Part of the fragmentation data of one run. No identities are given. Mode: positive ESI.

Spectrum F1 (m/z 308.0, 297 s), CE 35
179.0 108
201.9 164
208.1 51
244.0 575
244.9 75
265.9 432
279.9 999
289.9 139
291.0 55
308.0 669

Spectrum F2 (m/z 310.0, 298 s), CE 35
114.0 41
202.0 41
203.9 86
244.0 222
245.9 372
247.0 67
268.0 394
281.9 999
292.0 94
310.0 499

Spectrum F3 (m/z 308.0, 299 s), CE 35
179.0 101
202.0 135
209.1 60
243.9 647
245.1 96
265.9 474
279.9 999
289.4 38
290.1 113
307.9 653

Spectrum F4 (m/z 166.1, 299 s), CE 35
120.0 999
147.9 13
148.9 34
165.9 147

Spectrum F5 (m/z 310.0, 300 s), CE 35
114.0 69
202.0 35
203.8 74
243.9 171
245.9 293
247.0 56
267.9 345
282.0 999
291.9 86
309.9 482

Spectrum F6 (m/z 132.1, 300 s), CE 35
85.9 999
113.9 14
131.9 75

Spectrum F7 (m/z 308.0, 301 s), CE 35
179.0 124
201.9 143
209.0 60
243.9 691
245.0 99
265.8 462
279.9 999
290.0 125
290.8 44
308.0 563

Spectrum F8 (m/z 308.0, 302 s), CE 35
174.8 47
179.0 154
202.0 195
209.0 63
243.9 707
245.0 161
265.9 454
279.9 999
289.9 118
308.0 637

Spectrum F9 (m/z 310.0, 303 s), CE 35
114.0 66
201.9 62
203.9 86
244.0 219
245.9 381
246.9 48
267.9 378
281.9 999
292.2 48
309.9 535

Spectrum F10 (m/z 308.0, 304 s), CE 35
179.0 110
201.9 148
208.0 52
209.0 39
243.9 574
245.0 87
265.9 363
280.0 999
290.1 68
308.0 580

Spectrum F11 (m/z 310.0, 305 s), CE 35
113.9 68
204.0 91
243.9 206
245.3 38
246.0 341
247.0 67
267.8 413
281.9 999
292.0 97
310.0 481

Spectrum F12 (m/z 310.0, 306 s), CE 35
113.9 56
202.0 48
204.0 116
244.0 165
245.9 349
247.0 53
267.8 439
281.9 999
292.0 74
309.9 557

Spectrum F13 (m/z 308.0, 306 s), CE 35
178.9 111
201.9 155
208.0 56
209.0 57
244.0 639
245.0 120
265.8 391
279.9 999
290.1 86
307.9 654

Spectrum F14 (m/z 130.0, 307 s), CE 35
69.9 6
83.8 491
102.0 11
111.9 22
113.0 8
121.4 12
129.9 999

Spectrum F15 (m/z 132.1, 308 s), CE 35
85.9 999
113.9 20
131.9 84

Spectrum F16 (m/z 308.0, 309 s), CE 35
179.0 101
202.0 197
208.0 58
209.0 55
243.9 605
245.0 119
265.9 454
279.9 999
290.1 116
308.0 674

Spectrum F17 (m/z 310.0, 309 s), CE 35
113.9 49
201.9 39
203.9 103
209.0 38
244.0 214
245.9 344
267.9 388
282.0 999
292.0 61
309.9 482

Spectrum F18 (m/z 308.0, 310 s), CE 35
179.0 77
201.9 188
209.1 50
244.0 597
245.0 83
265.8 482
279.9 999
289.9 131
291.1 44
308.0 660

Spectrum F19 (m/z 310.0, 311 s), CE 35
114.0 61
202.0 48
203.9 104
243.9 169
246.0 420
247.1 50
267.9 403
282.0 999
292.0 71
309.9 536

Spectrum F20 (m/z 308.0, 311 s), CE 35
179.0 76
201.9 188
208.0 44
209.0 35
243.9 577
245.0 90
265.8 466
279.9 999
290.1 144
307.9 647

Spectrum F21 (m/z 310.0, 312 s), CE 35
114.0 69
201.8 47
203.9 112
243.9 200
246.0 283
247.0 54
267.8 340
281.9 999
292.0 93
310.0 553

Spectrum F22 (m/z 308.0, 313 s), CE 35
179.0 107
201.8 128
208.0 49
244.0 600
245.0 99
265.9 438
279.9 999
290.0 89
291.1 66
308.0 640

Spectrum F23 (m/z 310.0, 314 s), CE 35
113.9 48
201.8 56
203.9 93
208.0 38
243.9 141
246.0 400
267.9 353
281.9 999
292.3 91
309.9 546

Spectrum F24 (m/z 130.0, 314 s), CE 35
83.8 484
102.0 16
112.0 23
113.0 11
129.8 999

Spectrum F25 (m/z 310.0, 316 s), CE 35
113.9 68
203.9 108
244.0 168
245.2 43
246.0 289
246.9 59
267.8 401
281.9 999
292.1 67
310.0 490

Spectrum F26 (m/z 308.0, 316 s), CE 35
178.9 118
201.9 159
209.0 66
243.9 521
245.0 100
265.9 406
279.9 999
290.0 102
291.0 37
307.9 524

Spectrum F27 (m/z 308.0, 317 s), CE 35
175.0 47
178.9 98
201.9 225
209.0 75
244.0 662
244.9 99
265.9 503
280.0 999
290.0 107
307.9 556

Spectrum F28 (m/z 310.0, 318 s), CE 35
113.9 44
201.8 61
203.9 94
244.0 206
246.0 341
246.9 60
267.9 413
281.9 999
292.1 83
309.9 567

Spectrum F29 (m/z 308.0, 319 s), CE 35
179.0 102
201.9 158
207.9 62
209.0 67
244.0 636
245.0 94
265.9 451
280.0 999
290.2 147
307.9 611

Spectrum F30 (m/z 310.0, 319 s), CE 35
114.0 60
201.8 46
203.8 100
243.9 156
245.3 54
246.0 359
267.8 370
281.9 999
292.0 127
309.9 552

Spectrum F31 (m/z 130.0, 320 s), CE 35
83.9 489
102.0 17
112.0 27
113.0 9
129.9 999

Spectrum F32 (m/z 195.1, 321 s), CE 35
88.9 12
133.1 10
137.1 7
138.0 5
167.0 20
177.0 37
195.0 999

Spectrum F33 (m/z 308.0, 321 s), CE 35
179.0 127
202.0 195
208.0 54
243.9 539
245.1 124
265.8 464
279.9 999
290.1 84
291.1 74
308.0 695

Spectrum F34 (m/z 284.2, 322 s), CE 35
123.9 14
142.0 69
248.1 26
266.1 999
284.0 57

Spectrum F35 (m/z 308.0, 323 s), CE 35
178.9 100
201.9 150
207.9 75
244.0 610
244.9 78
265.9 447
271.9 49
279.9 999
290.1 110
307.9 579

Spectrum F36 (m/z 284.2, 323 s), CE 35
124.0 22
141.9 112
239.1 12
248.2 26
266.1 999
267.0 12
284.0 57

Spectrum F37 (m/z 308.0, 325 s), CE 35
179.0 107
201.9 156
208.1 53
209.1 59
243.9 540
244.9 115
265.9 396
279.9 999
290.2 97
307.9 513

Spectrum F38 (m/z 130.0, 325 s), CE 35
73.9 8
83.8 496
102.0 19
111.9 22
113.0 10
129.9 999

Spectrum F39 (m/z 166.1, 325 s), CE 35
119.9 999
147.9 21
148.9 55
165.9 252

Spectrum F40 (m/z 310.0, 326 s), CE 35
113.9 80
201.9 37
204.0 103
243.9 180
245.9 433
247.0 61
267.9 390
282.0 999
292.1 77
310.0 559

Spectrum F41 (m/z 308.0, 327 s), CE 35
178.9 98
201.9 166
209.0 45
243.9 717
245.0 121
265.8 454
279.9 999
290.1 157
291.0 49
307.9 587

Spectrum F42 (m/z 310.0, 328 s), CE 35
113.9 67
202.0 58
203.9 99
244.0 154
246.0 298
247.1 47
267.9 346
282.0 999
292.1 62
309.9 473

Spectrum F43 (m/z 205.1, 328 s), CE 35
188.0 999

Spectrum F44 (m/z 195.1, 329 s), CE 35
89.0 7
133.0 8
167.1 17
177.1 32
195.0 999

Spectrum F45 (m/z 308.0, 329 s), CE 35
179.0 123
201.9 175
209.0 54
243.9 629
245.0 75
265.9 543
266.9 33
280.0 999
289.9 121
308.0 610

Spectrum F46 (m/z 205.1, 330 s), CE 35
188.0 999

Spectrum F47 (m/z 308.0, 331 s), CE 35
179.0 100
201.9 172
207.9 60
209.0 54
244.0 771
245.0 69
265.9 440
279.9 999
290.1 129
307.9 660

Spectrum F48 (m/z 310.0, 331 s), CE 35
114.0 32
202.0 60
204.0 87
209.0 30
244.0 210
245.9 411
267.9 359
282.0 999
292.0 133
309.9 502

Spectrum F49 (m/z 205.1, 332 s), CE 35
188.0 999

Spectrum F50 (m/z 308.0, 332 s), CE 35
179.0 68
201.8 162
209.1 65
243.9 585
245.0 99
265.8 400
279.9 999
289.9 132
290.9 47
308.0 552

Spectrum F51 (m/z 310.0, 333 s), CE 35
113.9 52
202.0 46
203.9 82
243.9 164
245.9 341
267.9 384
269.0 39
281.9 999
292.1 129
310.0 539

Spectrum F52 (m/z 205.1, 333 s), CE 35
188.0 999

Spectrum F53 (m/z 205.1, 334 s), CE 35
188.9 999

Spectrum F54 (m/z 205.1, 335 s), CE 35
187.9 999

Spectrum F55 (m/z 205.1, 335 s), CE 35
188.9 999

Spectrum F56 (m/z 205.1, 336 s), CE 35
187.9 999

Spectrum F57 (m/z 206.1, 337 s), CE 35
188.9 999

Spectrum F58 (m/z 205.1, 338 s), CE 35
188.0 999

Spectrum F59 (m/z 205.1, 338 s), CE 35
189.0 999

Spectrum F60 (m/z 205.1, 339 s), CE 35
188.0 999

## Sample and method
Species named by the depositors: Solanum lycopersicum
Acquired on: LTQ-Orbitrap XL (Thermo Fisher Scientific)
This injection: organism: Solanum lycopersicum; dev stage: stage 1 fruit; tissue: fruit; isolate: KTP001
Study: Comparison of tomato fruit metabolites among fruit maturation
